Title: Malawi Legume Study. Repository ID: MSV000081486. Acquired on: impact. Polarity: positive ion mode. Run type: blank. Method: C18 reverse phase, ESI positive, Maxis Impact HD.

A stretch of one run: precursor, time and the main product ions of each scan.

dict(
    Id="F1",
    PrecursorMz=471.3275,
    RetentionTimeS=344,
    masses=np.array([106.048,119.009,124.999,180.160,252.043,305.867,307.104,310.049,312.924,327.283,332.933,345.206,347.122,354.994,363.179,368.855,401.985,413.137,425.302,425.328,431.246,433.265,442.147,450.978,451.363,451.450,468.221,471.328]),
    heights=np.array([47,50,53,58,50,58,56,85,67,58,56,53,58,47,202,117,70,58,82,82,61,61,50,56,47,50,50,1000])
)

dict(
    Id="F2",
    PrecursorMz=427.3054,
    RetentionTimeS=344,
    masses=np.array([158.961,166.084,181.066,183.061,192.178,195.124,203.045,226.951,227.140,233.013,241.042,285.267,297.200,309.139,315.111,318.246,327.076,354.325,386.052,400.792,407.275,410.440,425.215,425.253,425.287,427.303]),
    heights=np.array([42,34,36,41,36,29,38,26,42,39,34,42,31,28,31,34,52,31,33,28,46,26,29,85,170,1000])
)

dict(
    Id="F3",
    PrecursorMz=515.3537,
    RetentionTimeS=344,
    masses=np.array([138.054,142.099,173.110,177.111,179.104,204.087,211.128,227.211,233.106,242.984,267.272,286.074,300.288,300.886,309.043,337.112,374.977,387.094,394.197,396.913,403.026,419.228,421.949,459.247,460.247,476.307,483.185,515.354]),
    heights=np.array([65,53,43,58,72,46,41,60,43,53,67,84,48,50,46,79,46,48,48,43,46,58,50,43,50,55,70,1000])
)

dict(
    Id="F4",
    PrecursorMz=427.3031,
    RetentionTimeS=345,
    masses=np.array([111.076,123.044,176.977,182.118,183.060,196.109,213.080,240.048,253.139,286.246,297.059,300.041,300.213,301.198,315.093,319.290,336.323,369.235,405.995,410.160,424.349,425.214,425.288,425.347,427.303]),
    heights=np.array([48,25,23,33,21,30,26,31,20,25,21,23,38,20,35,33,29,30,30,23,23,72,78,42,1000])
)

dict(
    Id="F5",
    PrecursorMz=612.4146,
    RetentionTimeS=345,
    masses=np.array([117.089,121.103,135.078,138.058,159.001,176.142,219.111,225.119,233.076,244.164,273.695,286.076,301.161,403.294,409.308,429.278,438.142,447.271,449.232,482.954,486.875,601.406,602.916,609.302,609.939,610.351,610.437,612.411]),
    heights=np.array([151,49,72,68,58,82,68,58,70,45,50,45,52,64,47,93,54,45,52,45,62,107,60,56,70,68,93,1000])
)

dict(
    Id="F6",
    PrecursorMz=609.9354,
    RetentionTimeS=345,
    masses=np.array([95.085,117.092,141.099,157.103,167.053,168.066,175.132,186.123,200.949,212.947,215.146,233.173,244.155,252.979,263.236,273.187,283.263,302.710,309.287,337.100,447.315,501.792,505.305,547.352,575.575,598.956,603.113,603.395]),
    heights=np.array([209,826,278,296,209,270,287,409,235,209,1000,609,270,270,374,461,217,296,304,235,252,304,217,339,287,252,217,217])
)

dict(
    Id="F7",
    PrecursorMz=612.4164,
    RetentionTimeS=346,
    masses=np.array([117.090,157.122,175.130,186.120,187.129,203.134,215.144,239.196,244.171,245.237,274.189,280.009,295.104,350.942,389.244,447.301,469.138,493.050,528.311,546.292,546.355,547.426,567.435,601.413,601.904,610.438,610.494,612.415]),
    heights=np.array([65,25,93,38,41,35,93,26,86,32,31,25,26,38,33,43,28,40,28,28,27,30,25,26,36,75,30,1000])
)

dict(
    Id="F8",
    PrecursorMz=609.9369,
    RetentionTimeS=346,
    masses=np.array([99.082,117.090,140.065,145.083,167.979,175.131,186.101,186.122,204.147,215.149,228.896,233.113,233.178,244.184,273.188,302.205,360.245,408.935,415.831,429.202,445.274,445.308,447.312,552.853,598.972,602.443,607.308,608.219]),
    heights=np.array([280,1000,260,240,240,700,750,940,370,420,250,260,570,470,280,360,260,270,260,360,270,250,340,280,380,370,510,280])
)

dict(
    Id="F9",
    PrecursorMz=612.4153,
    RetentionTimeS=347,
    masses=np.array([117.092,175.131,186.125,200.128,233.178,243.159,244.163,273.189,291.213,327.221,331.215,331.264,337.105,365.140,409.284,418.788,429.274,437.200,446.222,493.099,569.952,601.426,605.935,609.357,609.927,610.213,610.451,612.414]),
    heights=np.array([98,50,67,47,78,31,30,141,31,32,58,33,28,35,31,28,28,41,31,38,27,29,27,43,58,29,52,1000])
)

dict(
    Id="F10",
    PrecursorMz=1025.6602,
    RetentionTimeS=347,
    masses=np.array([87.045,116.079,148.938,164.006,211.128,235.109,256.212,268.155,319.222,337.219,365.137,373.939,466.175,487.335,517.296,568.223,670.977,731.256,743.476,768.817,802.279,921.608,933.075,979.658,981.545,1021.693,1022.715,1025.655]),
    heights=np.array([55,43,52,44,43,46,50,57,91,57,44,73,50,44,53,50,55,43,43,62,43,57,62,297,64,48,101,1000])
)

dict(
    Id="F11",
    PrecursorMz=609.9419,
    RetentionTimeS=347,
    masses=np.array([76.076,115.074,124.087,128.954,133.087,138.053,151.111,175.134,176.135,185.992,186.124,205.080,233.177,255.149,266.010,268.130,273.199,302.713,343.983,389.300,461.190,473.166,543.345,555.414,565.794,566.578,582.478,601.296]),
    heights=np.array([341,602,341,386,375,364,284,1000,420,625,761,307,534,341,545,568,364,307,295,295,295,341,295,307,352,386,318,364])
)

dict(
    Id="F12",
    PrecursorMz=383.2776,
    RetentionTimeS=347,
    masses=np.array([168.044,189.008,190.020,307.147,313.816,337.306,338.340,341.191,344.811,346.293,358.868,366.308,381.136,381.219,381.262,381.323,383.278]),
    heights=np.array([70,59,54,56,54,45,99,47,108,54,41,38,74,72,47,41,1000])
)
